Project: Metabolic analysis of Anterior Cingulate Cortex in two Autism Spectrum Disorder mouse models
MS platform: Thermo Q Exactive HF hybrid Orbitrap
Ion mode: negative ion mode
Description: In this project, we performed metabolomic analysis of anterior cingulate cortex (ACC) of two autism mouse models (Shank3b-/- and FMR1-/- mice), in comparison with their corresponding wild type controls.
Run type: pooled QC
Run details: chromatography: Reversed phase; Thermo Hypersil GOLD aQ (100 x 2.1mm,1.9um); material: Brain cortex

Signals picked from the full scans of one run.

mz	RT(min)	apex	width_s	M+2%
294.904	1.51	1.2e5	10	-
141.049	1.52	2.0e5	7	-
270.004	1.52	1.5e5	29	-
157.028	1.52	1.4e5	5	-
271.001	1.53	3.3e5	29	-
319.936	1.53	2.4e5	17	-
131.945	1.53	1.3e5	7	-
130.945	1.54	1.2e6	6	-
467.895	1.54	1.3e5	14	-
116.921	1.54	5.8e5	13	-
113.927	1.54	2.3e5	64	-
483.118	1.54	1.8e5	6	-
193.023	1.54	1.7e5	4	-
451.091	1.55	3.2e5	4	-
346.072	1.55	1.1e5	3	-
419.065	1.55	3.4e5	5	-
607.891	1.55	1.2e5	13	-
171.021	1.56	1.9e5	126	-
509.914	1.59	1.3e5	17	-
117.920	1.61	1.5e5	61	-
212.911	1.62	1.2e5	26	-
235.911	1.62	2.1e5	5	-
234.914	1.62	1.3e5	9	-
112.986	1.64	2.2e5	5	-
235.905	1.64	1.8e5	1	-
210.946	1.64	1.3e5	13	-
213.909	1.65	2.0e5	30	-
322.059	1.65	1.5e5	24	-
235.988	1.65	1.9e5	10	-
246.021	1.68	2.8e5	8	-
236.037	1.68	2.1e5	6	-
235.038	1.68	1.1e5	3	-
116.922	1.68	4.5e5	1	-
230.047	1.69	2.9e5	9	-
235.044	1.69	1.4e5	2	-
263.985	1.69	1.2e5	11	-
236.041	1.70	2.4e5	3	-
287.981	1.70	1.3e5	14	-
173.105	1.71	9.4e5	57	-
210.008	1.71	2.2e5	13	-
264.983	1.72	1.6e5	11	-
236.036	1.72	1.8e5	4	-
116.950	1.72	1.7e5	5	-
290.044	1.72	1.3e5	27	-
235.038	1.72	1.1e5	4	-
325.004	1.73	7.5e5	11	-
234.987	1.73	1.2e5	12	-
116.936	1.73	1.1e5	2	-
234.990	1.74	1.3e5	22	-
222.135	1.75	4.5e5	51	-
324.007	1.75	3.3e5	12	-
326.001	1.75	1.2e5	11	-
310.988	1.77	1.3e5	10	-
116.907	1.78	2.0e5	5	-
235.987	1.78	1.7e5	4	-
143.925	1.78	1.4e5	55	-
235.913	1.79	1.3e5	1	-
236.039	1.80	2.5e5	2	-
255.228	1.81	2.0e5	3	-
116.922	1.81	4.4e5	2	-
236.044	1.82	1.3e5	2	-
235.988	1.82	2.0e5	5	-
234.911	1.82	1.5e5	10	-
116.934	1.82	1.2e5	16	-
234.990	1.83	1.2e5	9	-
204.943	1.83	1.9e5	63	-
262.070	1.85	1.4e5	11	-
469.102	1.86	1.9e5	20	-
242.079	1.86	6.3e5	15	-
116.952	1.86	2.6e5	13	-
236.039	1.86	2.5e5	15	-
163.040	1.89	2.3e5	13	-
234.911	1.89	1.4e5	4	-
280.237	1.90	2.2e5	513	-
235.038	1.90	1.3e5	3	-
343.011	1.90	1.2e5	10	-
356.029	1.91	3.2e5	12	-
215.010	1.91	4.5e5	814	-
235.912	1.92	1.5e5	4	-
236.035	1.93	1.3e5	5	-
116.934	1.93	1.2e5	9	-
235.041	1.93	1.5e5	7	-
296.008	1.93	1.4e5	12	-
135.004	1.94	4.9e5	2	-
119.051	1.94	4.7e5	12	-
150.995	1.94	1.6e5	4	-
311.296	1.94	1.1e5	504	-
239.913	1.95	2.9e5	44	-
237.978	1.95	1.6e5	31	-
135.025	1.96	2.5e5	6	-
135.024	1.96	1.2e5	8	-
357.027	1.96	5.9e5	12	-
433.045	1.96	1.5e5	9	-
135.045	1.96	1.1e5	4	-
135.060	1.96	5.6e5	5	-
237.917	1.96	3.8e5	43	-
151.020	1.96	1.2e5	5	-
135.025	1.97	3.2e5	8	-
151.059	1.97	2.2e5	9	-
428.930	1.97	2.2e5	14	-
235.956	1.97	1.6e5	9	-
232.963	1.97	1.3e5	6	-
135.041	1.97	1.3e5	6	-
217.035	1.98	2.2e5	13	-
235.906	1.98	1.9e5	6	-
224.947	1.98	1.4e5	14	-
193.964	1.98	1.3e5	43	-
206.983	1.99	2.0e5	14	-
252.974	1.99	1.8e5	13	-
269.213	1.99	1.2e5	543	-
326.989	1.99	7.9e5	11	-
116.905	1.99	2.7e5	13	-
282.253	1.99	2.3e5	594	-
293.053	1.99	1.9e5	11	-
404.004	1.99	1.8e5	9	-
312.988	1.99	1.6e5	13	-
133.016	1.99	1.5e5	11	-
333.974	1.99	1.4e5	14	-
237.955	1.99	1.3e5	12	-
327.987	1.99	1.2e6	12	-
310.994	1.99	4.1e5	13	-
207.980	1.99	2.2e5	13	-
116.934	1.99	1.2e5	3	-
252.968	2.00	9.8e5	14	14
152.024	2.00	2.4e5	11	-
236.042	2.00	2.1e5	8	-
108.021	2.01	7.5e5	11	-
136.029	2.01	6.4e5	13	-
116.933	2.01	2.1e5	6	-
487.954	2.01	1.5e5	15	-
223.949	2.01	1.5e5	14	-
311.992	2.01	4.9e5	13	-
328.983	2.01	2.9e5	11	-
150.019	2.01	1.6e5	12	-
427.933	2.02	2.1e5	14	-
403.006	2.02	1.1e5	10	-
388.009	2.03	1.3e5	8	-
135.060	2.03	5.7e5	4	-
116.923	2.03	4.3e5	2	-
135.005	2.03	4.3e5	5	-
117.056	2.04	3.1e5	7	-
150.994	2.05	1.6e5	4	-
135.061	2.05	3.8e5	4	-
235.044	2.05	1.3e5	8	-
236.036	2.07	1.9e5	6	-
235.038	2.07	1.3e5	5	-
235.988	2.09	1.7e5	15	-
234.909	2.10	1.5e5	4	-
130.061	2.14	1.6e5	4	-
130.060	2.14	1.4e5	5	-
235.912	2.15	2.3e5	6	-
279.039	2.16	4.0e5	11	-
306.059	2.16	4.1e5	12	-
342.988	2.16	4.0e5	14	-
360.998	2.16	2.8e5	13	-
200.057	2.16	1.6e5	14	-
281.037	2.16	1.4e5	9	-
359.004	2.17	2.6e5	13	-
237.973	2.17	2.3e5	342	-
116.924	2.17	1.2e5	5	-
386.995	2.17	3.0e5	14	-
235.908	2.17	2.5e5	2	-
116.906	2.17	2.4e5	7	-
234.912	2.17	1.6e5	12	-
289.068	2.18	2.3e5	13	-
375.014	2.18	1.9e5	13	-
368.984	2.18	1.6e5	13	-
124.041	2.20	3.2e5	453	-
116.951	2.20	2.5e5	4	-
235.912	2.20	1.8e5	2	-
116.907	2.20	1.7e5	2	-
357.905	2.20	1.3e5	97	-
234.915	2.20	1.1e5	2	-
131.945	2.20	1.1e5	22	-
121.030	2.20	7.9e5	75	-
303.084	2.20	3.1e5	13	-
360.001	2.20	3.1e5	13	-
110.025	2.20	1.7e5	15	-
412.934	2.20	3.0e5	301	-
257.240	2.20	1.4e5	630	-
373.918	2.21	1.1e5	60	-
355.910	2.22	3.2e5	255	-
211.929	2.22	1.4e5	349	-
240.969	2.23	2.3e5	433	-
411.937	2.23	4.3e5	292	-
238.969	2.25	8.6e5	457	-
220.961	2.25	6.6e5	311	-
116.953	2.25	2.2e5	1	-
181.051	2.25	1.9e5	10	-
235.907	2.25	2.7e5	6	-
116.905	2.27	2.1e5	4	-
130.081	2.28	1.3e5	4	-
115.040	2.28	4.8e5	282	-
441.997	2.30	2.2e5	8	-
303.944	2.30	1.1e5	7	-
247.026	2.31	6.6e5	8	-
293.032	2.31	5.6e5	8	-
377.124	2.31	2.9e5	6	-
308.044	2.31	4.2e5	8	-
212.091	2.31	3.8e5	8	-
378.121	2.32	5.8e5	6	-
100.934	2.32	4.0e5	59	-
235.988	2.32	1.8e5	4	-
246.029	2.32	4.1e5	8	-
292.034	2.32	2.0e5	8	-
441.000	2.32	1.8e5	8	-
258.959	2.32	1.3e5	5	-
364.106	2.32	1.2e5	5	-
306.050	2.33	1.4e6	8	-
483.010	2.33	2.0e5	8	-
265.037	2.33	1.3e5	8	-
389.051	2.33	1.2e5	7	-
272.100	2.33	1.3e5	7	-
162.931	2.34	5.0e5	91	-
118.933	2.34	1.7e5	355	-
248.024	2.34	1.5e5	8	-
116.923	2.35	4.6e5	1	-
235.905	2.35	2.0e5	2	-
116.905	2.35	2.0e5	3	-
116.951	2.35	2.0e5	3	-
484.008	2.35	1.3e5	8	-
234.908	2.35	1.3e5	3	-
130.060	2.35	3.8e5	2	-
114.934	2.36	8.2e5	420	-
176.961	2.36	1.2e5	335	-
237.978	2.36	1.9e5	28	-
175.963	2.37	1.3e5	324	-
116.934	2.38	1.4e5	24	-
235.987	2.39	1.7e5	5	-
235.910	2.40	2.6e5	11	-
190.986	2.40	1.8e5	390	-
235.039	2.41	1.6e5	4	-
229.039	2.41	1.3e5	11	-
371.921	2.44	5.9e5	294	-
234.962	2.44	1.2e5	311	-
221.959	2.45	1.3e6	312	-
236.037	2.45	2.5e5	4	-
410.939	2.47	2.6e5	289	-
176.951	2.47	3.0e5	317	-
176.971	2.47	2.6e5	285	-
217.004	2.48	5.8e5	318	-
174.955	2.48	7.7e5	292	-
235.906	2.48	2.4e5	2	-
234.908	2.48	1.5e5	2	-
255.228	2.49	1.9e5	4	-
169.000	2.50	1.6e5	7	-
372.919	2.50	1.5e5	268	-
413.932	2.50	1.8e5	309	-
368.928	2.51	5.4e5	298	-
116.906	2.51	2.0e5	2	-
150.989	2.52	1.3e5	8	-
236.043	2.53	2.4e5	2	-
116.907	2.53	1.9e5	1	-
235.045	2.53	1.2e5	3	-
236.037	2.54	2.4e5	1	-
448.901	2.55	2.3e5	227	-
236.039	2.58	2.7e5	6	-
235.912	2.58	2.0e5	3	-
235.040	2.58	1.7e5	8	-
116.907	2.58	1.6e5	2	-
234.915	2.58	1.2e5	3	-
218.104	2.58	1.2e6	10	-
253.218	2.58	1.6e5	660	-
234.908	2.59	1.5e5	4	-
237.978	2.61	1.8e5	159	-
235.044	2.62	1.5e5	5	-
449.899	2.62	1.3e5	200	-
116.951	2.64	1.8e5	2	-
236.036	2.64	2.0e5	2	-
191.984	2.65	7.6e5	487	-
121.030	2.65	7.5e5	14	-
356.908	2.65	3.1e5	243	-
234.911	2.65	1.6e5	5	-
354.912	2.65	1.2e5	56	-
222.956	2.66	2.4e5	290	-
236.044	2.66	1.6e5	3	-
116.906	2.66	2.0e5	4	-
166.051	2.66	1.9e5	14	-
255.228	2.67	1.7e5	2	-
235.904	2.70	1.1e5	1	-
476.094	2.72	2.6e5	15	12
235.988	2.72	2.1e5	38	-
234.990	2.72	1.5e5	42	-
116.921	2.72	3.3e5	5	-
235.909	2.72	2.6e5	2	-
236.036	2.72	2.2e5	2	-
116.906	2.72	2.1e5	2	-
245.984	2.73	1.4e5	316	-
271.941	2.73	8.8e5	325	-
447.904	2.73	2.4e5	224	-
236.042	2.73	2.2e5	2	-
116.907	2.74	1.7e5	4	-
235.044	2.74	1.5e5	3	-
234.914	2.74	1.4e5	4	-
236.038	2.76	2.5e5	4	-
235.913	2.77	1.6e5	5	-
211.920	2.77	4.1e5	317	-
285.272	2.77	1.9e5	679	-
287.995	2.80	3.0e5	290	-
235.907	2.81	2.5e5	6	-
116.906	2.81	2.1e5	3	-
234.909	2.81	1.6e5	6	-
236.043	2.82	2.0e5	4	-
121.030	2.87	7.2e5	11	-
116.951	2.87	2.0e5	5	-
235.041	2.87	1.5e5	4	-
235.911	2.89	2.1e5	1	-
234.914	2.89	1.3e5	3	-
236.035	2.90	1.1e5	2	-
236.042	2.92	1.9e5	3	-
116.923	2.94	2.1e5	6	-
116.951	2.94	1.7e5	1	-
235.038	2.94	1.2e5	2	-
121.030	2.95	8.0e5	2	-
116.921	3.00	3.4e5	6	-
235.906	3.02	2.0e5	8	-
234.908	3.02	1.3e5	8	-
116.952	3.02	2.4e5	6	-
267.153	3.03	2.8e5	6	-
235.042	3.05	1.6e5	10	-
267.000	3.05	1.6e5	2	-
235.912	3.05	1.2e5	2	-
235.908	3.06	2.4e5	7	-
116.931	3.06	2.0e5	6	-
267.147	3.06	1.2e5	2	-
116.906	3.07	2.5e5	6	-
116.953	3.07	2.2e5	3	-
235.988	3.07	1.7e5	5	-
235.044	3.07	1.1e5	2	-
267.000	3.08	2.1e5	3	-
235.912	3.08	1.8e5	1	-
116.907	3.08	1.7e5	1	-
234.915	3.08	1.1e5	3	-
116.951	3.11	2.5e5	7	-
235.988	3.11	1.6e5	5	-
116.924	3.14	1.2e5	3	-
267.152	3.16	3.2e5	6	-
235.912	3.16	1.7e5	2	-
267.156	3.19	2.9e5	2	-
236.043	3.19	1.9e5	5	-
235.044	3.19	1.2e5	6	-
267.061	3.19	1.9e5	9	-
196.903	3.20	1.4e5	26	-
384.013	3.21	5.8e5	23	-
116.906	3.21	2.6e5	5	-
267.148	3.21	2.5e5	3	-
236.036	3.21	1.6e5	3	-
267.057	3.22	3.0e5	21	-
116.951	3.22	2.2e5	3	-
443.037	3.22	1.2e6	23	-
445.032	3.22	5.1e5	23	-
430.019	3.22	1.8e5	23	-
392.996	3.22	1.6e5	17	-
500.952	3.22	1.3e5	22	-
444.034	3.23	1.1e6	23	-
366.999	3.23	3.2e5	13	-
236.040	3.23	2.3e5	3	-
536.159	3.23	1.1e5	10	-
235.912	3.23	1.7e5	3	-
234.914	3.23	1.2e5	3	-
446.035	3.23	1.1e5	21	-
195.906	3.24	3.3e5	35	-
385.010	3.24	1.4e5	17	-
411.007	3.24	1.4e5	21	-
535.155	3.24	4.6e5	13	-
135.032	3.24	4.3e5	22	-
349.077	3.24	4.2e5	22	-
383.015	3.24	2.7e5	21	-
316.891	3.24	2.2e5	46	-
429.021	3.24	1.6e5	22	-
592.074	3.24	1.3e5	11	-
499.954	3.24	1.3e5	21	-
192.912	3.24	1.2e5	33	-
268.071	3.25	3.1e5	14	-
116.952	3.25	2.5e5	5	-
235.905	3.27	2.0e5	3	-
234.908	3.27	1.3e5	3	-
267.158	3.28	2.1e5	3	-
121.030	3.29	7.6e5	41	-
267.087	3.29	3.3e5	14	-
266.999	3.29	3.2e5	8	-
236.043	3.29	1.8e5	3	-
235.044	3.29	1.2e5	3	-
234.990	3.29	1.1e5	6	-
118.927	3.30	5.1e5	198	-
159.894	3.30	3.3e5	261	-
266.994	3.30	3.2e5	5	-
235.910	3.30	2.3e5	2	-
234.912	3.30	1.5e5	2	-
236.036	3.30	1.3e5	1	-
267.061	3.31	1.7e5	2	-
236.040	3.33	2.3e5	8	-
164.896	3.33	2.2e5	250	-
162.894	3.35	5.2e5	264	-
116.907	3.35	2.2e5	4	-
116.952	3.37	2.3e5	3	-
236.037	3.41	1.9e5	2	-
116.952	3.42	2.0e5	3	-
297.244	3.42	1.2e5	514	-
134.048	3.45	2.7e5	20	-
